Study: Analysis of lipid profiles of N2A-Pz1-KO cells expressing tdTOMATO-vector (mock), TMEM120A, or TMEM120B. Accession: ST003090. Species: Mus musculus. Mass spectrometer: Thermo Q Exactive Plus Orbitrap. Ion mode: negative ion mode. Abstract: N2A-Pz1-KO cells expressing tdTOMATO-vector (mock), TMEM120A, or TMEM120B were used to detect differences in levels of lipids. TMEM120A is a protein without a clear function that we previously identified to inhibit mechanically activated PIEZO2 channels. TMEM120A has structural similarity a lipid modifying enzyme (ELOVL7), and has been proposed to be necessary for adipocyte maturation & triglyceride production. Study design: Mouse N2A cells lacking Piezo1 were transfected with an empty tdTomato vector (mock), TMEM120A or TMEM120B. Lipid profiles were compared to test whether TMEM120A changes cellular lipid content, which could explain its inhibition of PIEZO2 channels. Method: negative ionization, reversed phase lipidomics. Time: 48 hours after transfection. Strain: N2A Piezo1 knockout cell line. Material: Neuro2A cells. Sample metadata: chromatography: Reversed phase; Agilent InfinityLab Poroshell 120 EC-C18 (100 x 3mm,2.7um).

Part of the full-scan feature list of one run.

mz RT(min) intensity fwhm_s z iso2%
794.473 12.61 8.0e4 7 - -
755.551 12.61 7.2e4 10 - -
847.537 12.62 5.9e5 13 1 15
937.542 12.62 2.1e5 11 1 -
748.478 12.62 1.9e5 13 1 -
665.422 12.62 1.6e5 14 - -
1205.753 12.62 1.5e5 12 - -
257.240 12.62 1.5e5 23 - -
733.503 12.62 1.1e5 17 - -
891.524 12.62 8.7e4 8 - -
1270.763 12.62 7.9e4 9 - -
719.506 12.62 7.0e4 12 - -
880.536 12.62 6.6e4 8 - -
871.537 12.64 5.2e5 12 1 -
839.552 12.64 4.4e5 28 - -
935.552 12.64 3.2e5 28 - -
867.542 12.64 2.0e5 18 1 -
862.547 12.64 1.6e5 13 - -
820.543 12.64 1.2e5 16 - -
641.628 12.64 7.6e4 8 - -
364.322 12.64 7.5e4 10 - -
612.412 12.64 6.6e4 7 - -
796.573 12.65 2.6e5 9 1 -
727.454 12.65 1.7e5 10 - -
784.633 12.65 1.0e5 11 - -
1452.039 12.65 8.5e4 8 - -
234.026 12.65 7.0e4 8 - -
692.488 12.66 3.1e5 11 - -
453.406 12.66 2.5e5 12 - -
718.504 12.66 1.8e5 14 - -
690.436 12.66 1.5e5 18 - -
1206.757 12.66 9.8e4 9 - -
841.573 12.68 4.6e5 10 1 -
227.054 12.68 4.4e5 36 - -
819.541 12.68 2.9e5 13 - -
942.545 12.68 1.8e5 18 - -
668.478 12.68 1.6e5 10 - -
959.023 12.68 1.4e5 4 - -
900.563 12.68 7.4e4 7 - -
735.521 12.69 1.2e5 10 - -
360.261 12.69 1.2e5 30 - -
925.544 12.69 1.0e5 9 - -
734.462 12.69 9.6e4 19 - -
745.550 12.69 8.3e4 11 - -
351.221 12.69 8.1e4 26 - -
1309.289 12.69 7.7e4 8 - -
706.431 12.69 7.5e4 13 - -
397.332 12.71 3.5e5 14 - -
640.625 12.71 2.1e5 10 - -
920.550 12.71 1.9e5 23 - -
945.514 12.71 1.4e5 8 - -
923.574 12.71 9.8e4 8 - -
979.556 12.71 8.4e4 8 - -
633.450 12.71 8.4e4 11 - -
662.403 12.71 8.3e4 17 - -
564.403 12.72 6.5e5 11 1 -
226.058 12.72 2.6e5 24 - -
999.542 12.72 2.0e5 8 1 -
792.520 12.72 1.8e5 12 1 -
821.582 12.72 1.0e5 5 - -
700.382 12.72 9.7e4 9 - -
766.543 12.72 7.2e4 8 - -
323.295 12.73 7.1e5 13 1 -
469.390 12.73 1.6e5 10 - -
693.492 12.73 1.3e5 13 - -
1063.691 12.73 1.2e5 12 - -
986.782 12.73 1.2e5 11 - -
809.576 12.73 9.8e4 13 - -
646.407 12.73 9.1e4 11 - -
691.493 12.73 8.8e4 9 - -
843.578 12.73 7.4e4 9 - -
288.994 12.73 6.8e4 12 - -
897.552 12.75 3.8e5 10 1 -
1123.714 12.75 3.1e5 8 1 -
893.557 12.75 1.7e5 14 1 -
744.519 12.75 1.6e5 10 1 -
695.467 12.75 1.4e5 12 1 -
794.557 12.75 1.3e5 11 1 -
830.497 12.75 1.2e5 13 - -
271.191 12.75 8.6e4 9 - -
805.545 12.75 8.3e4 9 - -
473.283 12.75 7.7e4 10 - -
671.465 12.76 4.5e5 13 1 -
765.540 12.76 2.4e5 10 - -
847.555 12.76 1.8e5 8 - -
1193.717 12.76 1.6e5 8 1 -
920.514 12.76 1.4e5 8 - -
905.559 12.76 1.2e5 16 - -
1133.698 12.76 1.1e5 25 1 -
937.567 12.78 3.6e5 23 1 -
1565.061 12.78 2.0e5 14 1 67
951.562 12.78 1.8e5 12 1 -
926.537 12.78 1.6e5 13 1 -
408.299 12.78 1.5e5 12 - -
1611.072 12.78 1.3e5 9 - -
1539.047 12.78 1.2e5 8 1 -
593.122 12.78 1.2e5 13 - -
425.363 12.78 1.1e5 9 - -
1452.038 12.78 1.1e5 3 - -
683.174 12.78 1.1e5 4 - -
1746.085 12.78 9.8e4 13 - -
911.526 12.78 9.5e4 6 - -
1107.561 12.78 9.0e4 5 - -
1064.695 12.78 8.9e4 8 - -
803.507 12.78 8.4e4 7 - -
1025.559 12.79 4.0e5 8 1 22
501.358 12.79 3.2e5 9 1 -
864.502 12.79 2.9e5 10 1 -
1623.064 12.79 2.2e5 15 1 37
765.506 12.79 1.9e5 13 1 -
823.535 12.79 1.5e5 26 - -
822.534 12.79 1.4e5 10 - -
666.398 12.79 1.3e5 18 - -
919.510 12.79 1.2e5 7 - -
522.322 12.79 1.0e5 8 - -
1464.031 12.79 9.8e4 8 1 -
427.054 12.79 9.7e4 21 - -
1632.051 12.79 9.5e4 6 1 -
1646.060 12.79 9.4e4 6 - -
593.406 12.79 7.9e4 7 - -
253.144 12.79 6.5e4 8 - -
361.311 12.80 2.8e5 10 1 -
822.588 12.80 2.5e5 10 1 -
746.507 12.80 2.5e5 8 - -
738.485 12.80 2.1e5 17 - -
605.455 12.80 2.0e5 14 - -
1323.305 12.80 1.7e5 22 - -
1234.744 12.80 1.3e5 8 1 -
804.541 12.80 1.3e5 18 - -
946.531 12.80 9.0e4 4 - -
407.295 12.82 4.3e5 10 - -
622.372 12.82 2.2e5 16 1 -
808.573 12.82 2.1e5 11 - -
1610.069 12.82 1.6e5 11 - -
830.573 12.82 1.2e5 11 - -
896.576 12.82 1.2e5 8 - -
1005.571 12.82 1.1e5 8 - -
775.513 12.82 1.1e5 12 - -
1451.036 12.82 1.1e5 17 - -
772.522 12.82 1.0e5 5 - -
1747.089 12.82 1.0e5 8 - -
842.520 12.82 9.5e4 13 - -
215.391 12.82 8.3e4 11 - -
566.479 12.83 2.5e5 13 - -
1589.060 12.83 2.2e5 9 1 -
859.607 12.83 1.8e5 18 1 -
991.556 12.83 1.5e5 14 - -
705.508 12.83 1.3e5 15 - -
1751.114 12.83 1.2e5 12 - -
346.177 12.83 1.2e5 8 - -
267.144 12.83 8.6e4 18 - -
351.327 12.85 5.1e5 18 1 -
787.551 12.85 4.3e5 15 - -
564.344 12.85 4.2e5 12 1 -
1049.557 12.85 4.1e5 12 1 -
1772.101 12.85 3.8e5 9 1 64
1647.072 12.85 2.5e5 9 - -
1634.068 12.85 1.9e5 8 1 82
795.540 12.85 1.4e5 14 - -
1660.089 12.85 1.1e5 8 - -
943.515 12.85 1.1e5 13 - -
694.431 12.85 7.2e4 7 - -
1724.104 12.86 2.3e5 11 1 -
820.572 12.86 1.6e5 7 - -
432.868 12.86 1.3e5 33 - -
293.179 12.86 8.7e4 20 - -
1671.066 12.86 8.1e4 13 1 -
884.715 12.86 7.9e4 3 - -
1748.104 12.87 4.1e5 10 1 70
731.524 12.87 4.0e5 13 1 -
734.932 12.87 3.7e5 12 2 -
929.558 12.87 1.5e5 13 - -
762.248 12.87 1.3e5 8 - -
349.311 12.87 1.3e5 10 - -
1771.088 12.87 1.3e5 11 - -
569.453 12.87 1.2e5 17 - -
1794.082 12.87 1.1e5 9 - -
221.391 12.87 1.1e5 12 - -
389.269 12.87 8.2e4 4 - -
1648.075 12.89 2.4e5 9 - -
886.593 12.89 1.5e5 5 - -
534.000 12.89 1.5e5 46 - -
445.368 12.89 1.4e5 13 - -
567.482 12.89 1.4e5 9 - -
1612.076 12.89 1.1e5 12 - -
298.156 12.89 8.4e4 11 - -
660.460 12.90 2.2e5 13 - -
1661.094 12.90 1.5e5 9 1 -
837.281 12.90 1.2e5 21 - -
379.358 12.90 1.2e5 24 - -
565.462 12.90 1.2e5 9 - -
788.977 12.90 9.6e4 8 - -
903.560 12.90 8.8e4 10 - -
648.388 12.90 7.9e4 7 - -
1411.855 12.92 6.8e5 12 1 23
566.442 12.92 5.9e5 11 1 -
372.316 12.92 3.4e5 9 - -
473.384 12.92 3.3e5 13 1 -
824.567 12.92 2.4e5 8 - -
845.558 12.92 2.3e5 12 - -
735.935 12.92 2.2e5 13 - -
1698.088 12.92 2.1e5 8 1 -
595.567 12.92 1.8e5 8 - -
886.520 12.92 1.4e5 13 - -
631.471 12.92 1.3e5 13 - -
1637.085 12.92 1.1e5 12 - -
814.552 12.92 1.0e5 7 - -
668.516 12.92 1.0e5 10 - -
886.393 12.92 7.9e4 6 - -
241.144 12.92 7.6e4 13 - -
369.337 12.92 7.6e4 10 - -
722.535 12.93 4.0e5 10 - -
407.283 12.93 3.0e5 8 - -
1615.074 12.93 1.9e5 9 1 68
1673.085 12.93 1.7e5 11 1 -
791.556 12.93 1.5e5 13 - -
786.648 12.93 1.3e5 8 - -
421.299 12.93 1.2e5 8 - -
791.521 12.93 1.1e5 7 - -
479.374 12.93 1.1e5 8 - -
439.415 12.93 1.1e5 15 - -
1324.308 12.93 1.0e5 12 - -
1795.086 12.93 8.3e4 7 1 -
1135.712 12.94 3.2e5 9 1 -
1721.083 12.94 1.6e5 9 1 -
371.316 12.94 1.3e5 11 - -
1649.083 12.94 1.3e5 14 - -
628.460 12.94 1.2e5 6 - -
1592.078 12.94 1.2e5 23 - -
475.301 12.94 1.1e5 8 - -
1131.563 12.94 8.1e4 7 - -
939.583 12.94 6.5e4 6 - -
848.548 12.96 6.0e5 11 - -
832.513 12.96 5.4e5 10 - -
797.535 12.96 4.9e5 11 1 20
729.469 12.96 4.7e5 11 1 -
416.323 12.96 4.7e5 10 1 51
499.400 12.96 4.3e5 13 - -
627.568 12.96 3.4e5 12 1 -
857.556 12.96 2.6e5 10 - -
993.572 12.96 2.1e5 12 1 -
623.598 12.96 1.7e5 8 - -
1697.084 12.96 1.7e5 8 - -
479.323 12.96 1.5e5 30 - -
710.463 12.96 1.5e5 13 - -
1534.020 12.96 1.5e5 4 - -
890.516 12.96 1.4e5 8 - -
846.561 12.96 1.2e5 15 - -
970.531 12.96 1.2e5 14 1 -
467.303 12.96 1.1e5 25 - -
764.503 12.96 1.1e5 10 - -
939.519 12.96 9.3e4 8 - -
609.902 12.96 9.3e4 28 - -
920.633 12.97 4.6e5 8 1 -
691.473 12.97 3.2e5 11 1 -
354.345 12.97 2.4e5 17 - -
723.538 12.97 2.0e5 9 - -
721.482 12.97 1.9e5 18 1 -
852.564 12.97 1.7e5 19 - -
757.542 12.97 1.3e5 14 - -
661.464 12.97 1.1e5 12 - -
459.367 12.97 1.1e5 18 - -
433.332 12.97 9.3e4 7 - -
955.557 12.97 8.9e4 9 - -
1675.097 12.97 8.2e4 6 - -
806.557 12.99 5.3e5 18 - -
870.551 12.99 4.5e5 10 1 -
707.524 12.99 4.4e5 12 1 -
824.547 12.99 3.9e5 15 - -
736.478 12.99 3.7e5 14 1 -
374.316 12.99 3.2e5 8 - -
311.305 12.99 2.3e5 9 - -
1436.866 12.99 2.3e5 11 - -
825.568 12.99 2.1e5 21 - -
693.455 12.99 1.9e5 15 - -
311.288 12.99 1.9e5 8 - -
883.571 12.99 1.7e5 13 - -
1438.872 12.99 1.2e5 6 - -
211.098 12.99 1.1e5 6 - -
1776.124 12.99 1.0e5 16 - -
1650.089 12.99 1.0e5 9 - -
1326.279 12.99 1.0e5 20 - -
1693.112 12.99 1.0e5 5 1 -
928.594 12.99 9.1e4 13 - -
471.442 13.00 2.6e5 10 - -
796.513 13.00 1.8e5 8 - -
375.309 13.00 1.6e5 10 - -
1723.094 13.00 1.5e5 14 - -
697.482 13.00 1.3e5 17 - -
734.477 13.00 1.2e5 13 - -
773.583 13.00 9.3e4 7 - -
848.606 13.00 8.2e4 12 - -
949.587 13.01 1.9e5 14 - -
959.529 13.01 1.6e5 7 2 -
500.404 13.01 1.5e5 14 - -
432.340 13.01 1.1e5 9 - -
711.481 13.01 9.5e4 10 - -
848.577 13.03 5.9e5 13 1 22
692.452 13.03 5.2e5 12 - -
761.537 13.03 5.2e5 10 - -
419.314 13.03 3.2e5 8 - -
1437.870 13.03 2.8e5 9 - -
409.311 13.03 2.4e5 13 - -
747.942 13.03 1.8e5 8 2 -
429.376 13.03 1.6e5 13 - -
1462.881 13.03 1.6e5 11 1 53
717.489 13.03 1.6e5 9 - -
411.348 13.03 1.6e5 33 - -
770.536 13.03 1.5e5 18 1 -
472.386 13.03 1.1e5 10 - -
940.533 13.03 1.1e5 7 - -
686.478 13.04 5.9e5 13 1 -
893.597 13.04 4.6e5 24 - -
899.567 13.04 3.9e5 18 - -
399.329 13.04 3.8e5 11 - -
579.536 13.04 3.3e5 12 1 -
1588.113 13.04 2.2e5 6 1 -
825.549 13.04 2.0e5 14 - -
1233.787 13.04 2.0e5 10 1 -
755.487 13.04 2.0e5 8 1 -
471.367 13.04 1.7e5 13 - -
1013.866 13.04 1.5e5 5 - -
985.835 13.04 1.5e5 8 - -
920.564 13.04 1.2e5 13 - -
919.555 13.04 8.7e4 4 - -
823.599 13.06 6.9e5 10 - -
868.586 13.06 4.4e5 18 - -
687.547 13.06 2.3e5 8 - -
718.467 13.06 1.7e5 11 - -
1537.094 13.06 1.5e5 6 1 -
953.578 13.06 1.4e5 12 - -
1564.115 13.06 1.3e5 5 1 -
819.541 13.06 1.2e5 6 - -
239.129 13.06 1.2e5 55 - -
1547.153 13.06 1.1e5 7 - -
1489.098 13.06 1.0e5 5 1 -
708.447 13.07 6.3e5 11 - -
443.336 13.07 4.4e5 9 - -
1464.151 13.07 4.0e5 8 1 59
895.572 13.07 3.9e5 8 1 -
948.583 13.07 3.4e5 14 - -
925.589 13.07 3.1e5 7 1 -
1539.107 13.07 2.8e5 6 1 38
710.477 13.07 2.2e5 9 - -
442.339 13.07 1.7e5 11 - -
765.591 13.07 1.6e5 10 - -
621.402 13.07 1.6e5 7 - -
1337.320 13.07 1.5e5 5 - -
760.949 13.07 1.4e5 8 - -
1039.881 13.07 1.3e5 6 - -
409.368 13.07 1.2e5 11 - -
223.028 13.07 1.2e5 13 - -
297.243 13.07 1.1e5 42 - -
433.299 13.07 1.0e5 6 - -
1351.035 13.07 9.2e4 8 - -
472.445 13.07 7.0e4 8 - -
873.579 13.08 5.4e5 7 - -
1590.127 13.08 3.6e5 9 1 45
807.561 13.08 3.2e5 17 - -
687.535 13.08 2.9e5 12 1 -
675.489 13.08 2.6e5 13 - -
762.496 13.08 1.8e5 10 - -
849.581 13.08 1.7e5 9 - -
257.240 13.08 1.6e5 35 - -
905.602 13.08 1.5e5 5 - -
986.838 13.08 1.2e5 4 - -
623.917 13.08 1.2e5 4 - -
1119.717 13.08 1.2e5 8 - -
669.659 13.08 9.8e4 8 - -
957.806 13.08 6.8e4 5 - -
1313.796 13.10 1.4e5 3 - -
1569.140 13.10 1.3e5 11 1 -
761.499 13.10 1.0e5 16 - -
1259.801 13.10 9.5e4 7 - -
400.332 13.10 8.9e4 6 - -
549.524 13.11 3.0e5 13 - -
928.552 13.11 2.1e5 8 - -
900.571 13.11 1.9e5 14 - -
1549.113 13.11 1.7e5 5 - -
832.325 13.11 1.5e5 11 - -
269.212 13.11 1.3e5 37 - -
1540.058 13.11 1.2e5 5 - -
389.269 13.11 9.9e4 15 - -
634.409 13.11 9.2e4 10 - -
869.588 13.11 7.0e4 5 - -
826.561 13.13 6.8e5 24 - -
383.353 13.13 4.7e5 18 - -
1569.092 13.13 4.6e5 10 1 41
740.501 13.13 4.4e5 10 1 27
1566.129 13.13 3.7e5 8 1 49
1593.090 13.13 3.6e5 7 1 -
751.535 13.13 3.1e5 9 - -
709.450 13.13 2.8e5 10 - -
840.570 13.13 1.4e5 8 - -
832.532 13.13 1.1e5 6 - -
746.347 13.13 9.8e4 9 - -
1593.140 13.13 9.1e4 4 - -
666.425 13.13 9.1e4 11 - -
1051.572 13.13 8.6e4 9 - -
1729.138 13.13 7.8e4 6 - -
